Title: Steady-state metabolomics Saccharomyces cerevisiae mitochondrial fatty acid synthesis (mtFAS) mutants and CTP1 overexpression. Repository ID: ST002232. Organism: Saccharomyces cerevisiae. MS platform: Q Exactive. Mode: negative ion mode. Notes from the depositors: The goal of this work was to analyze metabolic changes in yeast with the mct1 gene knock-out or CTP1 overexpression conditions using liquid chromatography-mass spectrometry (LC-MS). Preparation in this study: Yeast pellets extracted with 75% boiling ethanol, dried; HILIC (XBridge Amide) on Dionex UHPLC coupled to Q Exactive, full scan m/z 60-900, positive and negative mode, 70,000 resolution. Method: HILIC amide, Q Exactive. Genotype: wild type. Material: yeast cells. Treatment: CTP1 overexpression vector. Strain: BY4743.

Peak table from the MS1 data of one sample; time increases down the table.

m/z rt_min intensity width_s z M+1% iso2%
224.094 3.89 3.6e6 4 - - -
228.089 3.89 3.5e6 5 - - -
251.105 3.89 3.4e6 3 - - -
158.036 3.89 3.3e6 5 - - -
199.074 3.89 3.3e6 2 - - -
144.044 3.89 3.2e6 1 - - -
185.047 3.89 3.2e6 2 - - -
181.052 3.89 3.2e6 4 - - -
132.021 3.89 3.0e6 2 - - -
264.100 3.89 3.0e6 3 - - -
134.060 3.89 3.0e6 4 - - -
238.085 3.89 2.9e6 2 - - -
90.010 3.91 2.1e7 2 - - -
89.015 3.91 1.2e7 2 - - -
120.021 3.91 5.1e6 1 - - -
82.041 3.91 4.4e6 2 - - -
106.037 3.91 2.9e6 1 - - -
168.067 3.92 1.6e7 2 - - -
136.892 3.92 9.8e6 1 - - -
150.056 3.92 9.8e6 2 - - -
213.017 3.93 3.4e6 1 - - -
252.100 3.94 5.5e6 2 - - -
251.105 3.94 3.3e6 2 - - -
109.041 3.95 1.9e7 3 - - -
133.052 3.95 1.9e7 1 - - -
172.063 3.95 1.7e7 1 - - -
92.026 3.95 1.6e7 1 1 5 -
116.026 3.95 1.5e7 1 - - -
122.036 3.95 1.4e7 1 - - -
146.036 3.95 1.1e7 1 - - -
89.015 3.95 9.9e6 1 - - -
107.025 3.95 8.9e6 1 - - -
155.037 3.95 8.7e6 1 - - -
184.063 3.95 8.2e6 1 1 14 -
120.021 3.95 8.1e6 1 - - -
93.010 3.95 7.1e6 1 - - -
143.037 3.95 7.0e6 1 - - -
161.047 3.95 6.5e6 1 - - -
149.047 3.95 6.2e6 1 - - -
147.031 3.95 6.2e6 1 - - -
117.021 3.95 5.7e6 1 - - -
159.031 3.95 5.5e6 1 - - -
82.041 3.95 4.8e6 1 - - -
182.047 3.95 4.7e6 1 - - -
141.021 3.95 4.7e6 1 - - -
170.047 3.95 4.4e6 1 - - -
108.021 3.95 4.3e6 1 - - -
82.030 3.95 4.3e6 2 - - -
200.058 3.95 4.1e6 1 - - -
104.026 3.95 3.9e6 1 - - -
121.028 3.95 3.7e6 1 - - -
223.074 3.95 3.6e6 2 - - -
130.046 3.95 2.9e6 1 - - -
136.892 3.97 1.1e7 1 - - -
135.895 3.97 4.2e6 1 1 14 -
90.010 3.98 2.1e7 1 1 5 -
107.045 3.98 2.0e7 3 1 3 -
172.063 3.98 1.5e7 2 1 9 -
116.026 3.98 1.3e7 2 1 7 -
92.026 3.98 1.2e7 3 - - -
122.036 3.98 1.0e7 3 - - -
89.015 3.98 9.6e6 5 - - -
146.036 3.98 8.9e6 2 1 11 -
155.037 3.98 7.6e6 1 - - -
184.063 3.98 7.1e6 2 - - -
173.047 3.98 6.6e6 2 1 11 -
196.063 3.98 6.5e6 2 - - -
120.021 3.98 6.1e6 2 - - -
143.037 3.98 5.6e6 2 - - -
169.052 3.98 5.6e6 2 1 10 -
158.047 3.98 5.5e6 2 - - -
119.025 3.98 5.4e6 2 - - -
147.031 3.98 5.2e6 2 - - -
170.047 3.98 5.1e6 1 - - -
211.074 3.98 5.1e6 2 1 11 -
182.047 3.98 4.9e6 1 - - -
159.031 3.98 4.8e6 2 - - -
117.021 3.98 4.6e6 1 - - -
82.041 3.98 4.5e6 2 - - -
115.031 3.98 4.1e6 2 - - -
108.021 3.98 3.7e6 1 - - -
158.036 3.98 3.4e6 2 - - -
141.021 3.98 3.4e6 1 - - -
223.074 3.98 3.1e6 2 - - -
104.026 3.98 3.0e6 1 - - -
181.052 3.98 3.1e6 2 - - -
168.067 4.02 1.8e7 1 - - -
136.892 4.02 1.5e7 1 - - -
150.056 4.02 1.2e7 1 1 8 -
135.895 4.02 4.9e6 1 - - -
264.055 4.02 4.0e6 1 - - -
290.080 4.02 3.7e6 1 - - -
268.083 4.02 3.4e6 1 - - -
82.030 4.02 4.1e6 3 - - -
82.041 4.02 3.9e6 3 - - -
82.030 4.04 3.8e6 1 - - -
172.063 4.06 1.8e7 2 - - -
92.026 4.06 1.6e7 2 - - -
116.026 4.06 1.5e7 2 - - -
122.036 4.06 1.4e7 2 - - -
